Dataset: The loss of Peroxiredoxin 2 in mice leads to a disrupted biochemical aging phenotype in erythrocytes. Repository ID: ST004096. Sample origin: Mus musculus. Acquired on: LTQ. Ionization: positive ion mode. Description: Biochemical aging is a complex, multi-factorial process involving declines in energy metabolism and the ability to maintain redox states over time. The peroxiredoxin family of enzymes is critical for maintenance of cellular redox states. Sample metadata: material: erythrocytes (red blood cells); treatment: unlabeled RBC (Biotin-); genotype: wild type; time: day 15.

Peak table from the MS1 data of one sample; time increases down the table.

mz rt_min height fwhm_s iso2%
685.4 4.70 9.8e3 5 -
567.8 4.71 5.9e4 2 -
315.2 4.71 5.0e4 2 -
705.0 4.71 4.3e4 2 -
343.2 4.71 2.2e4 3 -
453.2 4.71 1.9e4 5 -
344.2 4.71 1.3e4 4 -
692.2 4.71 1.0e4 3 -
576.6 4.72 8.4e4 2 -
716.1 4.72 3.7e4 2 -
569.7 4.72 3.6e4 1 -
700.8 4.72 3.2e4 2 -
572.9 4.72 2.1e4 4 -
550.8 4.72 2.0e4 5 -
703.2 4.72 1.8e4 2 -
554.1 4.72 1.8e4 2 -
564.4 4.72 1.6e4 2 -
707.6 4.72 1.5e4 3 -
342.3 4.72 1.4e4 2 -
423.2 4.72 1.3e4 6 -
365.3 4.72 1.1e4 2 -
578.5 4.72 4.1e4 2 -
727.1 4.72 3.6e4 3 -
413.3 4.72 1.9e4 8 -
422.6 4.72 1.4e4 4 -
461.3 4.72 9.9e3 3 -
586.4 4.73 6.5e4 2 -
548.2 4.73 5.7e4 4 -
445.3 4.73 5.6e4 2 -
440.2 4.73 5.6e4 3 -
587.3 4.73 5.1e4 2 -
581.9 4.73 3.1e4 2 -
722.8 4.73 2.8e4 2 -
590.9 4.73 2.6e4 2 -
571.4 4.73 2.2e4 2 -
592.8 4.73 1.4e4 3 -
347.2 4.73 1.2e4 2 -
424.1 4.73 9.8e3 5 -
596.2 4.74 6.7e4 2 -
738.2 4.74 5.3e4 2 -
